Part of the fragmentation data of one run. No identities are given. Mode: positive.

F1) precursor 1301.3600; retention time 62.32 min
intense (> 30 %): 1301.4232
moderate (5–30 %): 1300.4364

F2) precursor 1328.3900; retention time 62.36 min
intense (> 30 %): 1265.4799
moderate (5–30 %): 358.3658 / 372.1038 / 431.1363 / 430.1811 / 355.1255 / 343.1628 / 357.1997 / 505.2900 / 356.1629 / 1263.4022 / 1024.9946 / 415.1125 / 1310.1683

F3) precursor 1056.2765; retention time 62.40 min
intense (> 30 %): 355.0005 / 371.0631 / 445.1190 / 429.0451 / 340.9561
moderate (5–30 %): 519.1066 / 266.9383 / 280.9696 / 503.1735 / 324.9949 / 250.9217 / 415.0930
faint (≤ 5 %): 297.0944 / 326.9995

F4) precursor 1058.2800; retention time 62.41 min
intense (> 30 %): 371.0883 / 355.1793 / 445.1002 / 430.1688 / 372.1470 / 431.1423 / 341.0363 / 447.1661 / 266.9837 / 429.1265 / 446.1739 / 373.1503
moderate (5–30 %): 357.1354 / 342.1528

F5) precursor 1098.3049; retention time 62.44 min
intense (> 30 %): 1081.9583 / 1039.8406 / 1063.0978 / 1080.9014 / 989.8938 / 1008.2428 / 836.6973 / 835.8079
moderate (5–30 %): 1022.1199 / 697.3226 / 1045.0109 / 1082.9089 / 360.2736 / 810.7382

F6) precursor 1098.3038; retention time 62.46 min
intense (> 30 %): 1079.9509 / 1081.0526
moderate (5–30 %): 894.8953 / 1019.8372 / 428.7462 / 831.6205 / 689.6209 / 1053.2683 / 1038.9198 / 870.3047 / 612.8407 / 977.8652 / 981.3661 / 865.9432

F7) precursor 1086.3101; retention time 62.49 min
intense (> 30 %): 1068.0298 / 355.0674 / 459.2036 / 1068.9508 / 356.0560
moderate (5–30 %): 445.1731 / 446.3445 / 481.3274 / 1025.9722 / 996.0448 / 373.0259 / 604.5569 / 880.5078 / 372.1318

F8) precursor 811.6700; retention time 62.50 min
intense (> 30 %): 751.6534 / 752.5857
moderate (5–30 %): 184.0286 / 750.8051 / 670.6704
faint (≤ 5 %): 627.5975 / 793.7054 / 628.5950

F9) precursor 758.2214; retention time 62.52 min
intense (> 30 %): 299.0625 / 281.0518 / 359.0295 / 149.0452 / 415.0376 / 341.0187 / 355.0707 / 221.0848 / 225.0434 / 184.0736
moderate (5–30 %): 344.9772 / 239.0954 / 167.0557 / 429.0899

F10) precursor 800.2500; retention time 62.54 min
intense (> 30 %): 183.9769 / 659.6018
moderate (5–30 %): 781.6553 / 782.6951 / 740.5651 / 658.6635 / 741.5490 / 757.5090 / 185.0007
faint (≤ 5 %): 756.5920 / 660.2473 / 676.5637

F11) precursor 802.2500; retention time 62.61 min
intense (> 30 %): 184.0425 / 660.6479 / 759.5841
moderate (5–30 %): 661.6185 / 783.7875 / 678.7817 / 371.0771 / 743.6536 / 659.7955 / 758.5741
faint (≤ 5 %): 742.6459 / 679.6598 / 784.7896 / 355.1305

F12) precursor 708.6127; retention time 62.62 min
intense (> 30 %): 551.3282 / 607.3916 / 495.2660 / 184.0733
moderate (5–30 %): 663.4504 / 185.0768
faint (≤ 5 %): 439.1996 / 575.4934 / 186.0773

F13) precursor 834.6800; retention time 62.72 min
intense (> 30 %): 776.6376
moderate (5–30 %): 775.7908 / 774.5979
faint (≤ 5 %): 652.6392 / 446.3297 / 649.6574 / 777.6334

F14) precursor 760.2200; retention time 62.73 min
intense (> 30 %): 149.0449 / 184.0733 / 299.0618 / 281.0514 / 359.0287 / 221.0843 / 361.0263 / 301.0588 / 417.0353 / 341.0181 / 225.0430 / 283.0484 / 300.0622
moderate (5–30 %): 355.0697

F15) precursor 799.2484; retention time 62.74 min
intense (> 30 %): 184.0299
moderate (5–30 %): 739.6151 / 781.8800 / 657.7397 / 658.7577 / 740.6934 / 755.5521 / 781.1901 / 618.8250 / 616.7437
faint (≤ 5 %): 636.9887 / 265.2768 / 634.7625 / 756.6636

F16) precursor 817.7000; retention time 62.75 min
intense (> 30 %): 184.0734
moderate (5–30 %): 185.0771 / 186.0777
faint (≤ 5 %): 124.9999

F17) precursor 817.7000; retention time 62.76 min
intense (> 30 %): 184.0334
moderate (5–30 %): 184.9763 / 799.7853 / 186.0283 / 798.8571 / 758.7109
faint (≤ 5 %): 757.6237 / 774.6272 / 676.5862 / 773.3887

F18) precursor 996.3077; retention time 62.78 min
intense (> 30 %): 355.0880 / 429.0833 / 445.1867 / 371.1397 / 977.9124 / 978.9498 / 813.7283 / 341.0086 / 834.7734
moderate (5–30 %): 519.2191 / 936.3972 / 389.2865 / 281.0095 / 267.0149

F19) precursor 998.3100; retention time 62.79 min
intense (> 30 %): 836.8716 / 835.8533 / 980.9609 / 371.1695 / 980.0049 / 815.1436 / 356.0604
moderate (5–30 %): 355.1166 / 446.2309 / 372.2754 / 281.2168 / 373.1430 / 447.1505 / 816.1074

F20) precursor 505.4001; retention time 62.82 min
intense (> 30 %): 487.4726 / 283.0709 / 281.0183
moderate (5–30 %): 488.4057 / 445.4034 / 460.3919 / 417.1425 / 496.9342 / 282.1389 / 343.0635 / 447.1323 / 221.0921 / 461.5125 / 431.2960

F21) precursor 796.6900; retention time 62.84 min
intense (> 30 %): 264.2690 / 265.2723 / 184.0734
moderate (5–30 %): 266.2754 / 796.6947 / 616.6312 / 634.6412 / 618.6459 / 252.2688 / 282.2796 / 253.2722 / 283.2827
faint (≤ 5 %): 604.6302 / 615.6277

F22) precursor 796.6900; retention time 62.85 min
intense (> 30 %): 615.7117 / 616.6666 / 264.2574 / 265.2421 / 633.6947
moderate (5–30 %): 614.6802 / 634.6672 / 617.6655 / 618.6825 / 737.6082 / 266.2343 / 632.7147
faint (≤ 5 %): 603.7133 / 184.0311

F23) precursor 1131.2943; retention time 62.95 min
intense (> 30 %): 354.9774 / 371.0397 / 429.1144 / 445.0508 / 341.0063 / 446.1541 / 447.1098 / 266.9708 / 373.1203 / 372.0754 / 356.1122 / 280.9874 / 357.1190 / 431.0682

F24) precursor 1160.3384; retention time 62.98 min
intense (> 30 %): 1111.3016 / 429.1077 / 355.0358 / 1125.1118
moderate (5–30 %): 503.1620 / 281.0404 / 1110.5315 / 341.0971 / 445.1553 / 1142.0981 / 267.0325 / 371.1787 / 577.1326 / 1143.2511

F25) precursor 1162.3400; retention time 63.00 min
intense (> 30 %): 1113.2241 / 1127.2706 / 429.0794 / 355.0202
moderate (5–30 %): 431.1655 / 430.0149 / 357.0479 / 356.0439 / 1112.1129 / 503.1740 / 504.1816 / 281.0027 / 505.1190 / 267.0255

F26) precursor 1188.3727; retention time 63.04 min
intense (> 30 %): 429.1163 / 1112.2948 / 355.0288 / 430.1330 / 502.9767 / 445.1830 / 504.1975 / 356.1329
moderate (5–30 %): 281.0384 / 341.0636 / 342.0773 / 1126.3451 / 282.0219 / 577.2178

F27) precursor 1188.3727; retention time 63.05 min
intense (> 30 %): 429.1244 / 355.0242 / 503.1209 / 1125.2775 / 281.0497 / 1111.4353
moderate (5–30 %): 341.0617 / 1110.8102 / 445.0628 / 371.1460 / 267.0182 / 1170.2013 / 429.9323 / 1095.3403

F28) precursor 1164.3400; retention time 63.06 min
intense (> 30 %): 1115.1755 / 1129.3347
moderate (5–30 %): 431.2252 / 357.0652 / 429.1650 / 430.1003 / 505.2778 / 355.1166 / 432.1934 / 356.0803 / 1113.5521 / 1099.1226 / 341.0388 / 281.1315

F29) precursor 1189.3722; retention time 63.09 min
intense (> 30 %): 429.0865 / 1114.2142 / 357.1079 / 356.1140 / 431.1351 / 355.1217 / 1128.4392 / 430.1584 / 341.1104
moderate (5–30 %): 505.1931 / 503.1999 / 282.1246 / 358.0975 / 371.1064

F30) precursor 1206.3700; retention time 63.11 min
intense (> 30 %): 897.1123 / 1077.7881 / 1146.0507 / 1172.0516 / 1001.7686 / 1190.2068 / 327.7084 / 669.7184 / 810.6996 / 772.9424 / 461.2385 / 788.8513 / 577.0758 / 1089.4694

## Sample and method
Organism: Mus musculus
MS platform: LTQ Orbitrap Velos
Preparation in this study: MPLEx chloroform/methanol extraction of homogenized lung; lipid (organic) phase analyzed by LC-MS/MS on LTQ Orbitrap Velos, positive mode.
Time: 2 days
Material: lung
Method: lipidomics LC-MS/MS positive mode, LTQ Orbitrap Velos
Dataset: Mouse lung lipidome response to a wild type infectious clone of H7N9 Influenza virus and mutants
